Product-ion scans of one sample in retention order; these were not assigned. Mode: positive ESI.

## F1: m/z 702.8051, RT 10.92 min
227.1019 3
330.0657 17
331.0674 3
332.0605 3
344.1812 5
358.0616 8
429.1343 52
430.1373 12
431.1303 9
457.1289 6
653.2710 6
653.7725 4
654.2656 3
702.8025 100

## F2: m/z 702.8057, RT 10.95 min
199.1083 2
330.0654 20
331.0664 3
332.0627 2
344.1809 6
358.0588 5
429.1328 57
430.1362 12
431.1314 10
457.1279 6
653.2690 5
653.7697 5
654.2692 3
702.8029 100

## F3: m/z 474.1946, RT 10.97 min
70.0651 14
72.0805 11
330.0645 11
429.1330 8
474.1932 100

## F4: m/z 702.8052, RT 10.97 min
70.0653 3
330.0658 14
344.1829 5
358.0603 4
429.1334 46
430.1362 11
431.1310 8
457.1277 6
653.2690 6
653.7697 5
654.2683 2
702.8030 100

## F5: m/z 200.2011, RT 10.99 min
88.0758 5
200.2008 100

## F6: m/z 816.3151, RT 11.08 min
70.0653 6
126.0560 6
195.1123 4
263.1392 64
264.1413 9
330.0651 48
331.0687 8
358.0587 11
360.1922 44
361.1948 8
429.1335 95
430.1370 19
431.1299 13
457.1285 8
816.3129 100

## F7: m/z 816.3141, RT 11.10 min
70.0652 6
126.0551 5
195.1136 4
263.1393 64
264.1419 8
330.0655 52
331.0676 9
332.0614 4
358.0602 14
360.1920 56
361.1975 10
429.1335 100
430.1365 17
431.1313 12
457.1287 7
816.3127 93

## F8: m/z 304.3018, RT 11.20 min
65.0386 1
91.0549 63
91.1266 1
92.0575 12
212.2374 45
213.2409 8
304.3015 100

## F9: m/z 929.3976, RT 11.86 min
120.0805 7
126.0555 4
195.1120 4
217.1328 6
245.1290 12
279.1709 9
330.0653 40
331.0674 5
342.1832 4
358.0615 7
360.1917 8
376.2227 23
377.2269 6
429.1331 91
430.1347 18
431.1325 12
457.1293 16
458.1310 4
473.2763 63
474.2790 18
475.2830 3
929.3952 100

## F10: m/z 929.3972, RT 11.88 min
120.0804 6
126.0548 4
195.1130 5
217.1338 7
245.1284 11
279.1696 11
330.0649 40
331.0681 7
332.0610 4
342.1794 6
358.0599 9
360.1906 8
376.2226 21
377.2263 4
429.1331 99
430.1353 21
431.1298 10
457.1278 19
458.1284 4
473.2747 64
474.2787 17
929.3959 100

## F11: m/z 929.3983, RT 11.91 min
120.0801 6
126.0547 5
195.1123 6
217.1333 7
245.1280 11
279.1702 9
330.0652 39
331.0673 6
332.0609 4
342.1812 5
358.0597 8
360.1921 8
376.2223 23
377.2274 4
429.1328 97
430.1363 19
431.1308 10
457.1280 16
458.1313 4
473.2750 68
474.2793 16
929.3952 100

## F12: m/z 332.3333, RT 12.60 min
65.0386 1
91.0547 58
91.1264 1
92.0574 10
240.2686 46
241.2721 10
332.3323 100

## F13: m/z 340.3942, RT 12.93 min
186.2212 18
200.2008 8
340.3932 100

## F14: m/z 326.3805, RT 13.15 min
71.0852 1
85.1011 1
184.2060 6
185.2096 1
186.2220 34
187.2249 7
326.3802 100

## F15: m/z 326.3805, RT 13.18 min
71.0854 1
85.1010 1
184.2060 5
185.2096 1
186.2221 34
187.2250 7
326.3805 100

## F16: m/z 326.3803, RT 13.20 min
71.0854 1
85.1010 1
184.2060 5
185.2094 1
186.2220 33
187.2249 7
326.3802 100

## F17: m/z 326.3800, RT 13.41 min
71.0854 1
85.1011 1
184.2060 5
185.2094 1
186.2219 32
187.2250 6
326.3799 100

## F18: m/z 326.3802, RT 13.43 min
71.0855 1
85.1012 1
184.2062 5
185.2097 1
186.2221 32
187.2251 6
326.3800 100

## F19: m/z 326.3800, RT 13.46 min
71.0855 1
85.1012 1
184.2062 4
185.2097 1
186.2220 31
187.2251 6
326.3800 100

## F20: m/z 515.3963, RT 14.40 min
95.0853 5
112.0279 100
121.0329 7
131.0006 11
223.0496 22
231.1432 24
295.1946 9
313.2070 9
350.2578 66
350.7597 24
351.2595 10
387.2429 7
515.3959 20

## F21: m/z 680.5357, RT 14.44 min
112.0282 18
223.0484 6
231.1433 84
350.2577 100
350.7593 42
351.2592 9
353.2667 91
354.2703 13
387.2415 5
515.3963 76
515.8984 52
516.3996 19

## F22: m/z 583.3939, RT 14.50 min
583.3906 100
583.8925 57

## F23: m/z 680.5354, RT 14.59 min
223.0493 1
231.1427 18
232.1446 1
240.1477 2
295.1940 1
313.2730 2
350.2572 100
350.7588 43
351.2602 11
351.7612 2
352.2552 2
353.2657 77
354.2695 13
359.2628 2
369.2309 1
387.2417 4
515.3948 47
515.8969 31
516.3990 12
516.8991 2
517.3926 1

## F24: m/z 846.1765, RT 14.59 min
350.2572 100
350.7588 42
351.2602 11
351.7616 2
352.2542 2
359.2624 2
515.3950 39
515.8964 25
516.3975 8
516.8987 2
517.3947 1
680.5336 2
681.0338 2

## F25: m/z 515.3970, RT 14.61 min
71.0853 3
85.1007 5
95.0852 4
109.1012 3
112.0277 24
131.0014 14
223.0490 21
231.1426 35
240.1488 6
295.1944 17
296.1984 3
313.2057 13
313.2731 5
331.2163 7
350.2572 100
350.7592 39
351.2600 11
359.2640 3
387.2415 20
388.2455 3
405.2520 3
515.3953 37

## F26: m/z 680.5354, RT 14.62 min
223.0491 1
231.1427 17
240.1483 2
295.1949 1
313.2736 2
350.2577 100
350.7594 42
351.2606 10
351.7617 2
352.2545 2
353.2661 65
354.2695 12
359.2634 3
369.2310 1
387.2415 4
515.3961 43
515.8973 27
516.3992 10
516.8996 3
517.3952 1

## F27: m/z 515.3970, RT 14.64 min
85.1012 5
95.0855 5
109.1012 3
112.0279 27
121.0328 3
131.0013 13
149.0120 3
223.0492 20
231.1431 34
240.1483 5
295.1948 19
296.1978 3
313.2055 10
313.2745 4
331.2155 6
350.2578 100
350.7592 44
351.2602 10
387.2426 15
388.2465 4
405.2523 3
515.3960 35

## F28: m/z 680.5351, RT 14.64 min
231.1429 16
240.1480 2
295.1947 1
313.2748 2
350.2577 100
350.7594 41
351.2607 10
351.7614 2
352.2546 2
353.2661 70
354.2696 12
359.2635 2
369.2314 1
387.2417 4
515.3960 44
515.8979 28
516.3992 10
516.9013 3

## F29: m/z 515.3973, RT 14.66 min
85.1012 5
95.0852 5
109.1010 4
112.0278 28
131.0012 14
149.0124 3
223.0487 20
231.1429 35
240.1486 5
295.1947 19
296.1976 3
313.2045 12
313.2747 3
331.2159 7
350.2576 100
350.7596 35
351.2602 8
359.2637 2
387.2423 18
388.2460 4
405.2510 3
515.3964 34

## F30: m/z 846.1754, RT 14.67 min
231.1433 1
350.2580 100
350.7596 43
351.2608 10
351.7623 2
352.2557 2
359.2643 3
359.7646 1
515.3962 35
515.8984 24
516.3996 8
516.9009 2
680.5347 2
681.0378 2
681.5385 1

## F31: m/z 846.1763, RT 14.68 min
350.2579 100
350.7595 43
351.2610 10
351.7615 2
352.2560 2
359.2639 2
515.3959 37
515.8979 24
516.3992 8
516.9012 2
517.3952 1
680.5339 2
681.0372 2

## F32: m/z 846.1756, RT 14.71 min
231.1439 1
350.2579 100
350.7597 44
351.2600 10
351.7618 2
352.2540 2
359.2652 3
359.7663 1
515.3957 43
515.8978 30
516.4004 9
516.9005 3
517.3934 2
680.5375 3
681.0377 2

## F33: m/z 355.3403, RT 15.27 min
95.0864 48
109.1002 43
186.2212 100
214.2521 71
319.2985 69

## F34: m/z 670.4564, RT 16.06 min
142.0272 3
670.4549 100

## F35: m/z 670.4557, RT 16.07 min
142.0265 5
670.4553 100

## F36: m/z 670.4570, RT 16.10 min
142.0261 5
670.4547 100

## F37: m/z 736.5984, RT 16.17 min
245.1586 6
378.2890 60
378.7909 25
379.2922 9
379.7924 1
381.2975 100
382.3018 19
387.2951 1
557.4421 37
557.9445 25
558.4453 9
558.9462 3

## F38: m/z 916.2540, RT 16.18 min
378.2890 100
378.7913 43
379.2920 13
379.7925 3
380.2884 2
557.4429 50
557.9441 37
558.4454 14
558.9466 3
559.4455 1
736.5974 4
737.0997 5
737.5988 3

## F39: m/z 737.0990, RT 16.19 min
245.1586 3
378.2890 35
378.7911 16
379.2917 4
379.7925 1
381.2974 100
382.3010 9
383.3049 1
557.4424 17
557.9447 12
558.4454 4
558.9485 1

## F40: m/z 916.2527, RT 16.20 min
378.2888 100
378.7906 47
379.2928 12
379.7929 2
380.2862 2
387.2932 1
557.4433 42
557.9453 32
558.4462 12
558.9478 3
559.4456 1
736.5982 4
737.0993 3
737.6000 2

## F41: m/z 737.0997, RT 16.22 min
245.1583 3
378.2889 36
378.7906 16
379.2923 5
380.2862 1
381.2971 100
382.3006 8
383.3040 1
557.4421 17
557.9438 11
558.4452 5
558.9466 1

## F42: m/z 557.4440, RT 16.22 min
85.1003 6
95.0855 6
109.1019 4
112.0277 31
131.0007 12
197.1290 13
199.1347 4
223.0486 18
245.1585 70
246.1597 5
254.1646 11
323.2253 18
324.2292 5
341.2368 17
341.3061 6
359.2466 8
378.2885 100
378.7911 44
379.2935 10
415.2734 20
416.2775 7
557.4428 85

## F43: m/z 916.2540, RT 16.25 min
378.2890 100
378.7908 46
379.2924 12
379.7917 3
380.2866 2
380.7892 1
387.2934 2
557.4426 42
557.9445 32
558.4459 12
558.9473 3
559.4424 1
736.5967 4
737.0988 3
737.6025 2

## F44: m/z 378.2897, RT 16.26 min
81.0105 4
85.1011 5
95.0846 6
112.0279 18
131.0013 34
149.0130 7
223.0492 12
245.1596 6
267.2689 4
323.2263 23
324.2294 5
341.2363 23
341.3053 9
359.2469 10
378.2887 100

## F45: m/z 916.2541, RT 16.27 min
378.2893 100
378.7909 47
379.2923 13
379.7918 2
380.2872 2
380.7861 1
387.2958 2
557.4427 46
557.9446 34
558.4466 14
558.9459 3
559.4430 2
736.5969 3
737.0999 3
737.6024 2
738.1042 1

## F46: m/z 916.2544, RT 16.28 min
378.2893 100
378.7908 46
379.2928 12
379.7923 2
380.2838 2
387.2943 1
557.4429 47
557.9445 33
558.4459 12
558.9470 4
559.4457 1
736.5963 4
737.0972 5
737.6000 2

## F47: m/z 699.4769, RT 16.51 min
697.5005 6
699.4765 100

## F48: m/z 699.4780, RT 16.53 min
697.4980 4
699.4746 100

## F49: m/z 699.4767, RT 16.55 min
697.4999 5
699.4741 100

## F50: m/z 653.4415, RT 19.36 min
91.0537 3
119.0852 100
120.0885 10
133.0656 2
653.4400 13

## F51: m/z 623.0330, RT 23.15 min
289.9419 28
393.9704 70
413.9802 44
455.9914 28
475.9957 31
477.9872 52
540.0074 100
558.0157 40
623.0308 96

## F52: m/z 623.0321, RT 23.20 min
393.9705 26
413.9749 31
415.9708 23
455.9867 23
475.9949 25
477.9893 38
540.0068 78
558.0190 29
623.0320 100

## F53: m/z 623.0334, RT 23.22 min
289.9430 22
331.9531 23
393.9712 36
415.9696 22
455.9869 24
475.9949 27
477.9906 37
540.0053 72
558.0170 38
623.0334 100

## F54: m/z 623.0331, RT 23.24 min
393.9702 41
413.9789 35
455.9865 40
475.9938 33
477.9911 58
540.0059 91
623.0334 100

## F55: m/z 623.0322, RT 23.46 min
331.9545 22
393.9703 38
413.9750 19
455.9864 19
477.9892 34
540.0056 61
558.0167 28
623.0303 100

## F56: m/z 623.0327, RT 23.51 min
331.9538 24
393.9708 35
413.9773 33
455.9846 27
475.9926 28
477.9897 39
540.0057 86
558.0140 19
623.0294 100

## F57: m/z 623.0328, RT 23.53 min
393.9694 38
413.9765 21
455.9887 25
477.9882 46
540.0047 84
558.0151 31
623.0317 100

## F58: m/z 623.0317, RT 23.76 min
331.9533 19
393.9705 35
413.9736 18
475.9958 28
477.9889 38
540.0063 82
558.0168 27
623.0330 100

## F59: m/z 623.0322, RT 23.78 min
393.9711 39
413.9749 31
455.9866 29
475.9920 34
477.9869 32
540.0073 82
558.0167 32
623.0336 100

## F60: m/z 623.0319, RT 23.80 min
393.9703 33
415.9712 28
455.9861 35
475.9941 33
540.0085 76
558.0174 37
623.0339 100

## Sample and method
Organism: Burkholderia
Mass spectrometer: impact
Run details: strain: Burkholderia cenocepacia K56-2; extract: solid-phase extraction; genotype: hmgA variant; medium: LB
Title: Burkholderia trimethoprim LB
